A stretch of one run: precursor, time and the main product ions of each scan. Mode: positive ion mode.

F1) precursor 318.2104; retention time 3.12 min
- 72.0872=60
- 84.0855=10
- 86.1020=59
- 110.0760=20
- 113.0754=38
- 116.0760=7
- 120.0856=31
- 129.1057=8
- 130.0924=7
- 132.1067=100
- 147.1186=8
- 159.0978=13
- 159.1177=44
- 173.1329=55
- 187.1120=15
- 201.1274=18
- 219.1378=75
- 266.0356=8

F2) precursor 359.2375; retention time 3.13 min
- 72.0872=95
- 84.0495=27
- 86.1020=100
- 102.0595=25
- 110.0762=21
- 117.1072=22
- 129.1069=21
- 132.1066=83
- 143.1221=24
- 183.1174=29
- 185.1676=25
- 197.1319=92
- 201.1279=67
- 215.1429=21
- 229.1223=27
- 242.1532=59
- 243.1378=83
- 247.1142=54

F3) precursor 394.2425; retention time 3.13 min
- 70.0717=26
- 72.0868=18
- 86.1021=100
- 110.0765=17
- 120.0858=35
- 136.0804=37
- 150.0634=10
- 165.0592=12
- 167.0859=12
- 181.1022=13
- 182.0846=21
- 185.1687=65
- 186.1720=8
- 213.1629=9
- 215.1430=9
- 279.1366=73
- 280.1418=17
- 281.1508=9

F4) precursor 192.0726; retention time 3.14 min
- 118.0697=6
- 128.0540=51
- 129.0544=4
- 132.0488=19
- 146.0645=100
- 147.0678=7

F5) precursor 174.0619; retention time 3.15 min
- 91.0589=8
- 104.0540=10
- 105.0511=5
- 117.0615=5
- 118.0696=8
- 128.0541=100
- 129.0518=14
- 132.0493=42
- 146.0644=91
- 147.0672=7

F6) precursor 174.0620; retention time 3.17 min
- 91.0602=8
- 104.0546=10
- 105.0499=5
- 117.0616=4
- 118.0693=11
- 128.0540=100
- 129.0515=13
- 132.0489=45
- 133.0527=5
- 146.0642=74
- 147.0671=5

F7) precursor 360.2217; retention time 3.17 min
- 72.0871=59
- 84.0500=24
- 86.1020=52
- 102.0602=53
- 120.0857=12
- 132.1061=71
- 143.1229=11
- 183.1175=8
- 185.1701=8
- 197.1327=80
- 198.1352=9
- 201.1268=84
- 202.1315=8
- 229.1215=19
- 243.1376=100
- 244.1406=12
- 247.1146=10
- 261.1485=8

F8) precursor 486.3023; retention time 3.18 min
- 86.1020=46
- 110.0770=17
- 120.0851=16
- 129.1066=15
- 132.1063=13
- 136.0806=20
- 147.1171=18
- 157.1024=16
- 157.1379=16
- 185.0961=15
- 185.1330=16
- 199.1850=12
- 201.1271=17
- 215.1426=100
- 229.1211=11
- 231.0998=14
- 243.1376=15
- 302.1733=14

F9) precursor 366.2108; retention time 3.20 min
- 72.0872=5
- 86.1017=7
- 101.0758=5
- 110.0758=6
- 120.0850=8
- 128.1110=8
- 129.1081=8
- 132.0849=5
- 136.0801=100
- 137.0826=8
- 144.0856=6
- 149.0787=5
- 159.0957=16
- 173.1330=58
- 174.1354=5
- 207.1160=12

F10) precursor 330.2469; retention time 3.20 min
- 70.0710=15
- 72.0867=32
- 86.1018=100
- 110.0757=14
- 120.0848=10
- 129.1081=6
- 130.0907=6
- 136.0811=12
- 141.1070=7
- 147.1169=6
- 169.1375=13
- 173.1328=6
- 185.1690=55
- 201.1270=9
- 213.1645=7
- 215.1414=9
- 217.1575=9
- 231.1738=17

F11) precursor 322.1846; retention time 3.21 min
- 72.0870=20
- 84.0857=8
- 86.1015=22
- 104.0578=9
- 110.0762=15
- 120.0855=100
- 121.0886=11
- 129.1067=14
- 130.0901=9
- 132.1059=12
- 143.1229=14
- 147.1170=11
- 156.0810=10
- 159.0958=12
- 164.1118=8
- 166.0901=52
- 177.1059=18
- 223.1110=14

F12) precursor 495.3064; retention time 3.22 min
- 100.0810=13
- 112.1167=24
- 129.1434=17
- 136.0800=10
- 155.1221=36
- 225.0945=26
- 229.2061=11
- 253.0892=12
- 271.0997=9
- 350.1772=18
- 421.2137=39
- 422.2168=12
- 452.2559=33
- 453.2594=9
- 466.2712=100
- 467.2745=36
- 478.2724=41
- 479.2748=16

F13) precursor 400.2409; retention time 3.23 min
- 70.0714=17
- 72.0866=29
- 84.0859=21
- 86.1021=45
- 110.0762=15
- 120.0856=32
- 129.1071=100
- 136.0806=15
- 143.1230=20
- 146.0644=11
- 169.1003=10
- 173.1326=15
- 183.1542=11
- 187.1118=11
- 201.1272=65
- 215.1426=64
- 240.1374=41
- 343.2369=10

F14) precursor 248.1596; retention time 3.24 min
- 84.0866=16
- 91.0595=11
- 103.0591=6
- 105.0745=7
- 107.0540=16
- 112.1170=22
- 113.0763=10
- 119.0540=8
- 120.0612=10
- 131.0539=9
- 133.1054=18
- 151.1160=8
- 155.1221=57
- 179.0894=7
- 182.0756=8
- 210.0716=15
- 225.0945=100
- 226.0980=15

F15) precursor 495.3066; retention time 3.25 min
- 100.0809=15
- 112.1167=28
- 129.1431=18
- 155.1225=38
- 213.0943=10
- 225.0947=29
- 229.2058=11
- 253.0900=13
- 271.1000=11
- 350.1775=17
- 421.2151=39
- 422.2179=12
- 452.2570=30
- 453.2596=10
- 466.2723=100
- 467.2749=38
- 478.2716=45
- 479.2751=17

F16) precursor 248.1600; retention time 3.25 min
- 84.0862=19
- 91.0602=16
- 103.0595=7
- 105.0746=9
- 107.0545=17
- 112.1170=25
- 113.0750=12
- 119.0530=8
- 120.0613=11
- 131.0538=15
- 133.1056=23
- 147.1205=7
- 155.1221=61
- 179.0892=8
- 182.0767=8
- 210.0711=17
- 225.0948=100
- 226.0977=13

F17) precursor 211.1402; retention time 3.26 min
- 79.0589=12
- 81.0752=16
- 83.0550=9
- 91.0597=47
- 93.0748=13
- 95.0553=22
- 105.0747=61
- 107.0908=21
- 109.0699=53
- 109.1064=18
- 110.0757=29
- 119.0910=13
- 131.0920=14
- 133.1055=100
- 147.1217=24
- 149.1023=9
- 151.1168=51
- 155.0752=12

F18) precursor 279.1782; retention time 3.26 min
- 69.0764=5
- 86.1019=100
- 87.1050=5
- 120.0853=59
- 121.0883=4
- 166.0903=11

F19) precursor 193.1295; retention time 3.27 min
- 91.0595=12
- 105.0750=17
- 118.0697=5
- 128.0540=53
- 129.0535=8
- 132.0481=17
- 133.1057=24
- 146.0644=100
- 147.0675=12

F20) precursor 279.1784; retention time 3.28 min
- 69.0766=6
- 86.1021=100
- 87.1043=4
- 120.0855=48
- 121.0889=4
- 166.0902=10

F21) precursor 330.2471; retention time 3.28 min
- 72.0871=83
- 73.0906=5
- 86.1019=17
- 110.0764=5
- 132.1070=12
- 171.1536=100
- 172.1563=7
- 173.1337=7
- 185.1685=6
- 199.1479=13
- 231.1737=21

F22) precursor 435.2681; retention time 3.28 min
- 70.0715=31
- 72.0866=22
- 86.1017=100
- 120.0854=37
- 129.1069=36
- 130.0905=26
- 136.0793=20
- 147.1172=20
- 173.1327=37
- 185.1690=82
- 199.1114=82
- 204.1387=55
- 215.1423=39
- 227.1062=94
- 301.1533=30
- 318.1801=43
- 329.1859=28
- 431.2630=23

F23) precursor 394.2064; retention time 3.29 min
- 70.0710=12
- 72.0866=40
- 84.0504=22
- 86.1015=26
- 102.0602=40
- 104.0579=12
- 110.0756=18
- 120.0854=89
- 129.1074=11
- 130.0912=12
- 136.0802=53
- 166.0905=100
- 167.0938=15
- 201.1268=79
- 229.1226=17
- 229.1596=30
- 231.1168=43
- 277.1222=60

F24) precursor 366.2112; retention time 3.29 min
- 70.0709=19
- 72.0867=28
- 84.0852=19
- 86.1016=48
- 110.0760=48
- 120.0857=100
- 128.1120=63
- 129.1071=27
- 130.0910=21
- 132.0847=18
- 136.0800=99
- 146.0649=19
- 159.0953=47
- 160.0821=59
- 166.0910=40
- 173.1338=50
- 233.1527=18
- 267.1373=19

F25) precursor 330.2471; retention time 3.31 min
- 72.0869=40
- 84.0865=5
- 86.1018=47
- 110.0765=8
- 120.0857=10
- 128.1114=11
- 132.1058=7
- 136.0799=5
- 171.1537=44
- 173.1331=100
- 174.1348=4
- 185.1699=5
- 199.1467=6
- 201.1271=4
- 231.1737=9

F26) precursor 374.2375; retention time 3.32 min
- 84.0490=24
- 84.0862=21
- 86.1020=100
- 102.0602=28
- 110.0757=41
- 120.0861=50
- 129.0699=37
- 129.1073=25
- 130.0908=27
- 132.1061=25
- 136.0811=22
- 147.1168=30
- 159.0966=30
- 170.1221=16
- 196.1485=40
- 197.1329=69
- 215.1434=74
- 243.0942=20

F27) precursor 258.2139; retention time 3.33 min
- 81.0760=5
- 95.0901=5
- 222.1886=39
- 240.1997=100
- 241.2022=13
- 258.2100=39

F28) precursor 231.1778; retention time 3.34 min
- 72.0871=100
- 86.1018=24
- 130.0699=11
- 132.1070=11

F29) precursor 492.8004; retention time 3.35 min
- 70.0709=26
- 86.1018=70
- 120.0856=24
- 129.1073=16
- 136.0804=29
- 143.1227=15
- 147.1176=15
- 155.1217=22
- 159.0959=16
- 173.1331=28
- 185.1686=15
- 187.1477=33
- 201.1278=24
- 215.1430=18
- 265.0892=30
- 279.1374=100
- 280.1406=16
- 466.2717=29

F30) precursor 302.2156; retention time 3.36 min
- 86.1021=100
- 87.1048=5
- 132.1064=18
- 143.1225=94
- 144.1259=6
- 171.1170=4
- 189.1277=7

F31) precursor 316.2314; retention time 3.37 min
- 86.1021=100
- 87.1056=5
- 110.0762=9
- 120.0854=9
- 132.1061=9
- 144.0854=4
- 146.0649=18
- 157.1383=74
- 159.0962=6
- 188.0746=43
- 205.1005=5

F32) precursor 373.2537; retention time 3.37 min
- 83.0662=14
- 84.0503=29
- 86.1021=92
- 101.0759=19
- 120.0857=12
- 129.0708=26
- 131.1225=13
- 132.1064=29
- 141.0695=13
- 152.1118=17
- 169.1374=17
- 196.1481=93
- 197.1326=100
- 214.1586=40
- 224.1436=16
- 242.1534=37
- 243.1389=20
- 355.2378=12

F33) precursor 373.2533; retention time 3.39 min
- 83.0660=9
- 84.0503=22
- 86.1021=100
- 101.0767=13
- 120.0852=8
- 129.0704=13
- 131.1226=20
- 132.1066=36
- 141.0700=10
- 152.1110=8
- 196.1486=31
- 197.1325=71
- 198.1356=9
- 214.1579=15
- 215.1427=27
- 225.1274=10
- 242.1538=56
- 243.1381=34

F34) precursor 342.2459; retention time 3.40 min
- 70.0714=20
- 86.1020=35
- 101.0758=4
- 110.0763=9
- 120.0860=8
- 132.1067=5
- 142.1270=7
- 143.1227=4
- 147.1173=4
- 183.1530=9
- 187.1487=28
- 199.1830=4
- 229.1585=100
- 230.1616=8

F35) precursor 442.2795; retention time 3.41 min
- 72.0870=5
- 107.0540=11
- 149.0643=4
- 205.1374=17
- 206.1214=100
- 207.1246=14
- 220.1369=8
- 223.1478=5
- 276.2103=13
- 277.1948=16
- 294.2209=12
- 425.2459=9

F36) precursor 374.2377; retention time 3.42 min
- 84.0499=13
- 86.1018=100
- 87.1049=6
- 102.0597=13
- 116.0754=6
- 120.0854=12
- 129.0700=8
- 131.1222=5
- 132.1063=28
- 143.1219=8
- 157.1381=13
- 170.1223=5
- 196.1493=6
- 197.1318=45
- 215.1432=42
- 216.1455=5
- 242.1536=10
- 243.1380=39

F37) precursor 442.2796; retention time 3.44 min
- 72.0870=5
- 107.0541=11
- 149.0643=5
- 205.1372=17
- 206.1214=100
- 207.1247=13
- 220.1371=7
- 223.1480=5
- 276.2103=12
- 277.1949=15
- 294.2207=10
- 425.2459=8

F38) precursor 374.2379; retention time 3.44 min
- 84.0502=10
- 86.1020=100
- 87.1053=7
- 102.0603=15
- 120.0858=9
- 132.1064=37
- 136.0804=5
- 143.1224=6
- 157.1383=29
- 189.1277=4
- 197.1321=47
- 198.1351=6
- 215.1431=47
- 225.1264=5
- 242.1529=8
- 243.1377=66
- 244.1402=6
- 261.1479=5

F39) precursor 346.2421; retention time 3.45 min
- 72.0870=15
- 74.0665=5
- 86.1018=100
- 87.1064=7
- 110.0765=6
- 120.0857=10
- 132.1067=16
- 142.1273=11
- 169.1370=5
- 185.1689=33
- 187.1481=46
- 199.1846=7
- 215.1424=5
- 231.1703=5
- 233.1534=18
- 245.1900=9

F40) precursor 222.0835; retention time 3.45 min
- 107.0543=5
- 116.0542=7
- 134.0647=14
- 144.0490=18
- 148.0436=6
- 162.0593=100
- 163.0628=7

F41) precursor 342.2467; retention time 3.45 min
- 70.0713=26
- 72.0869=18
- 86.1018=100
- 87.1052=4
- 110.0759=5
- 120.0850=6
- 132.1061=5
- 183.1534=28
- 185.1693=60
- 199.1858=5
- 211.1471=4
- 213.1640=7
- 229.1581=62
- 230.1613=7
- 245.1895=12

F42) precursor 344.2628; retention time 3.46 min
- 70.0715=12
- 72.0870=24
- 86.1020=100
- 87.1049=4
- 132.1063=7
- 183.1532=7
- 185.1690=61
- 186.1724=4
- 187.1476=7
- 213.1638=6
- 229.1584=25
- 245.1896=11

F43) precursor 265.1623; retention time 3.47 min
- 72.0870=57
- 103.0599=8
- 120.0852=100
- 121.0874=7
- 149.0645=5
- 166.0901=22

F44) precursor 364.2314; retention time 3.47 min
- 72.0868=68
- 86.1022=22
- 104.0577=13
- 110.0766=13
- 120.0855=67
- 130.0913=9
- 155.1237=7
- 158.1039=55
- 159.1019=6
- 166.0904=40
- 171.1536=100
- 199.1484=13
- 203.1259=34
- 204.1284=7
- 207.1164=10
- 215.1431=7
- 253.1210=9
- 265.1577=11

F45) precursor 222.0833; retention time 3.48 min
- 107.0540=5
- 116.0546=7
- 134.0641=12
- 144.0485=17
- 148.0444=6
- 162.0590=100
- 163.0613=5

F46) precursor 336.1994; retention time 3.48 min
- 70.0717=9
- 84.0860=7
- 86.1016=74
- 110.0759=13
- 120.0856=100
- 121.0897=12
- 129.1073=6
- 130.0901=5
- 136.0798=7
- 143.1217=7
- 147.1167=7
- 166.0912=50
- 175.1254=8
- 177.1069=23
- 196.1008=13
- 197.1343=5
- 223.1113=18
- 320.1994=9

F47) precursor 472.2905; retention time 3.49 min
- 72.0869=10
- 107.0539=8
- 137.0639=23
- 205.1369=14
- 206.1212=89
- 207.1248=12
- 220.1366=7
- 235.1477=20
- 236.1317=100
- 237.1341=16
- 276.2096=10
- 277.1945=18
- 294.2204=13
- 306.2202=15
- 307.2048=15
- 324.2312=10
- 455.2568=16
- 456.2595=6

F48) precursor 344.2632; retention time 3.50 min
- 70.0713=21
- 72.0873=19
- 74.0668=4
- 86.1018=100
- 110.0764=6
- 120.0856=7
- 132.1061=10
- 142.1284=5
- 183.1537=8
- 185.1688=47
- 187.1485=13
- 199.1840=5
- 213.1637=5
- 229.1582=78
- 230.1629=12
- 231.1725=5
- 233.1530=7
- 245.1891=8

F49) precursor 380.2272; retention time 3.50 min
- 74.0660=4
- 86.1020=26
- 101.0761=10
- 120.0853=15
- 142.1271=16
- 143.1229=7
- 166.0904=7
- 187.1482=100
- 188.1509=8
- 253.1696=7

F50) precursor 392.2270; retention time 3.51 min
- 70.0716=12
- 86.1021=70
- 98.1019=76
- 110.0759=21
- 120.0857=64
- 129.1070=9
- 136.0797=29
- 143.1219=12
- 147.1175=8
- 155.1225=18
- 159.0963=13
- 166.0906=21
- 171.1535=46
- 199.1481=100
- 200.1505=15
- 201.1278=9
- 235.1185=12
- 319.1758=32

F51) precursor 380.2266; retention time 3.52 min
- 74.0659=11
- 86.1022=50
- 101.0770=10
- 110.0757=10
- 120.0857=32
- 136.0799=4
- 142.1277=25
- 143.1231=7
- 166.0910=34
- 167.0947=4
- 169.1370=5
- 187.1478=100
- 188.1511=10
- 215.1431=9
- 221.1309=7
- 253.1687=8
- 267.1373=16
- 279.1375=6

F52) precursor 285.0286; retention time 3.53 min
- 92.0547=60
- 93.0594=5
- 108.0493=92
- 110.0663=10
- 120.0859=5
- 130.0208=9
- 152.0218=10
- 156.0154=100

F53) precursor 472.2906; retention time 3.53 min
- 70.0716=15
- 72.0863=17
- 86.1021=50
- 110.0752=20
- 120.0853=23
- 137.0646=23
- 171.1165=17
- 197.1336=21
- 201.1274=17
- 206.1209=100
- 207.1238=18
- 215.1429=19
- 229.1587=33
- 236.1321=94
- 237.1346=16
- 242.1535=17
- 307.2049=17
- 455.2557=23

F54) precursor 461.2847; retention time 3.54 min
- 72.0862=19
- 86.1021=100
- 120.0847=48
- 132.1066=19
- 136.0803=62
- 150.0633=24
- 155.1223=18
- 173.1330=34
- 185.1692=83
- 200.1438=28
- 201.1275=42
- 212.0963=17
- 213.1637=37
- 215.1423=28
- 228.1375=20
- 229.1231=26
- 249.1302=23
- 263.1427=18

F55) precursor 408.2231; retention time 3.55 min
- 84.0501=19
- 86.1018=75
- 102.0598=11
- 110.0760=9
- 120.0853=100
- 121.0890=10
- 147.1183=9
- 157.1390=11
- 166.0896=54
- 186.0956=22
- 196.1486=8
- 197.1330=10
- 215.1426=35
- 230.1324=26
- 231.1170=49
- 232.1202=9
- 243.1392=11
- 277.1212=36

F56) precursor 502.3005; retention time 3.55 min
- 70.0715=11
- 86.1019=23
- 110.0757=12
- 120.0857=17
- 137.0638=18
- 159.0958=9
- 197.1322=8
- 199.1843=9
- 229.1585=18
- 235.1477=17
- 236.1319=100
- 237.1351=18
- 279.1372=51
- 306.2207=15
- 307.2053=19
- 324.2312=15
- 485.2682=10
- 502.2935=55

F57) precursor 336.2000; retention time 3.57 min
- 70.0715=9
- 84.0859=6
- 86.1021=60
- 110.0762=7
- 119.0768=5
- 120.0856=71
- 121.0894=7
- 130.0916=5
- 136.0670=17
- 143.1225=100
- 144.1259=8
- 147.1182=5
- 148.0677=7
- 159.0966=14
- 166.0901=15
- 176.1118=10
- 204.1282=10
- 240.1633=7

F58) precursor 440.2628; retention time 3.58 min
- 86.1023=15
- 110.0765=8
- 119.0536=10
- 120.0853=30
- 147.0486=100
- 148.0518=11
- 187.1480=16
- 201.0580=9
- 203.1208=12
- 204.1057=45
- 206.1214=65
- 207.1240=8
- 229.1583=15
- 274.1934=8
- 277.1943=28
- 292.2043=8
- 294.2206=36
- 440.2565=18

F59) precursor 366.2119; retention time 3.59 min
- 86.1013=10
- 87.0608=4
- 110.0766=5
- 120.0854=100
- 121.0880=9
- 136.0793=5
- 144.0853=12
- 162.0957=28
- 173.1326=7
- 207.1166=86
- 208.1190=7
- 210.0833=4

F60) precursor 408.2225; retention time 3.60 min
- 70.0711=7
- 84.0500=19
- 86.1022=84
- 102.0599=28
- 110.0766=13
- 120.0854=100
- 121.0884=11
- 136.0797=19
- 159.0957=7
- 166.0905=53
- 170.1222=9
- 173.1333=11
- 186.0960=8
- 197.1328=31
- 215.1429=80
- 231.1171=29
- 249.1260=16
- 277.1216=29

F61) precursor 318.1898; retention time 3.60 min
- 130.0695=13
- 132.0853=38
- 142.0698=7
- 144.0853=32
- 159.0962=100
- 160.0815=4
- 160.0994=9
- 170.0641=16
- 301.1570=6

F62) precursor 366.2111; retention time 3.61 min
- 86.1021=35
- 87.0614=5
- 110.0767=7
- 120.0854=46
- 121.0893=5
- 128.1116=10
- 162.0947=7
- 166.0902=9
- 173.1330=100
- 174.1365=9
- 201.1272=6
- 207.1157=21

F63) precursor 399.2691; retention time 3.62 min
- 70.0718=26
- 72.0866=27
- 86.1019=100
- 110.0764=22
- 120.0856=34
- 129.1073=63
- 132.1057=13
- 136.0798=18
- 143.1228=45
- 147.1167=12
- 157.1021=27
- 159.0954=33
- 170.0650=17
- 171.1172=40
- 185.1687=23
- 215.1435=18
- 229.1574=77
- 230.1604=13

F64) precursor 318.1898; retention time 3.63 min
- 130.0694=14
- 132.0853=39
- 142.0700=8
- 144.0850=31
- 159.0960=100
- 160.0815=4
- 160.0997=9
- 170.0642=16

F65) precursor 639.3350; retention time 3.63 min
- 116.0753=29
- 120.0856=25
- 218.1060=24
- 236.1163=28
- 263.1424=100
- 264.1454=18
- 265.1580=30
- 279.1364=24
- 293.1523=28
- 295.1684=50
- 313.1785=56
- 323.1633=37
- 331.1891=40
- 341.1732=34
- 349.1992=16
- 359.1846=20
- 440.2206=20
- 470.2317=24

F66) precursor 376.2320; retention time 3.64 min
- 70.0715=32
- 86.1020=49
- 104.0577=21
- 110.0758=11
- 116.0750=7
- 120.0852=52
- 132.0876=7
- 136.0783=6
- 159.0959=9
- 166.0903=9
- 169.1374=54
- 172.1184=23
- 183.1534=25
- 188.0765=8
- 215.1414=9
- 217.1400=61
- 263.1423=100
- 264.1463=16

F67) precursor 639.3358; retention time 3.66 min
- 116.0752=32
- 120.0856=26
- 218.1062=22
- 236.1161=53
- 263.1421=100
- 264.1457=17
- 265.1577=31
- 279.1374=28
- 293.1530=26
- 295.1683=46
- 313.1789=56
- 323.1631=36
- 331.1896=40
- 341.1738=34
- 349.1994=31
- 359.1842=19
- 377.1942=21
- 470.2303=18

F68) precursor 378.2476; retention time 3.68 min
- 72.0872=21
- 86.1021=100
- 87.1052=7
- 104.0575=8
- 120.0855=49
- 121.0896=5
- 166.0910=19
- 172.1204=26
- 176.1115=11
- 185.1689=64
- 186.1719=5
- 187.1492=4
- 213.1637=7
- 217.1404=23
- 221.1318=7
- 229.1587=7
- 233.1535=5
- 265.1576=8

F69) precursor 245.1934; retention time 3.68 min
- 69.0761=8
- 86.1021=100
- 87.1041=5
- 93.0756=8
- 95.0913=8
- 105.0738=4
- 107.0905=26
- 109.1053=5
- 121.1060=16
- 130.0692=11
- 132.1073=4
- 135.1208=6
- 163.1520=24
- 167.1133=4

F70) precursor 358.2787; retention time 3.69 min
- 86.1021=100
- 87.1043=5
- 120.0853=4
- 199.1846=42
- 227.1797=6
- 245.1902=11
- 289.1650=8

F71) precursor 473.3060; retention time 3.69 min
- 72.0874=21
- 86.1019=100
- 102.0592=17
- 116.0753=26
- 120.0855=53
- 132.1064=24
- 183.1180=22
- 185.1695=45
- 187.1484=57
- 197.1327=29
- 199.1842=24
- 201.1277=73
- 215.1431=91
- 229.1212=45
- 229.1592=34
- 243.1368=75
- 247.1143=36
- 263.1422=24

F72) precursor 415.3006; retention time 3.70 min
- 72.0879=25
- 86.1020=100
- 110.0753=15
- 120.0859=40
- 136.0811=12
- 141.1060=12
- 143.1223=71
- 147.1176=13
- 157.1383=97
- 159.0963=16
- 171.1178=36
- 185.1323=35
- 185.1691=14
- 228.0506=43
- 229.1587=14
- 231.1728=17
- 245.1892=24
- 413.2545=18

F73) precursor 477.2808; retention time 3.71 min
- 86.1022=8
- 116.0755=32
- 120.0856=39
- 142.1273=4
- 187.1483=100
- 188.1512=11
- 215.1427=34
- 216.1465=4
- 263.1425=31
- 264.1461=6
- 354.2305=5

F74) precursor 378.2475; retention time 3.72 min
- 70.0715=25
- 72.0872=7
- 86.1019=33
- 120.0854=100
- 121.0881=8
- 132.1059=5
- 169.1377=7
- 172.1197=6
- 176.1121=12
- 183.1519=7
- 185.1697=8
- 187.1480=6
- 217.1390=12
- 221.1311=6
- 229.1582=18
- 233.1638=7
- 263.1425=52
- 264.1453=7

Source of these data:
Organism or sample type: Mus musculus
Acquired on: impact
Preparation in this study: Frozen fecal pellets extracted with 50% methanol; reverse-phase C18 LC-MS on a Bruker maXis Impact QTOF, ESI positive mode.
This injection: extract: 50% methanol; latitude and longitude as deposited: 32.84 N, 117.26 W; method: LC-MS C18 positive ESI, maXis Impact; material: feces; time: day 24 post-infection; health: healthy; treatment: uninfected control; infection phase: post
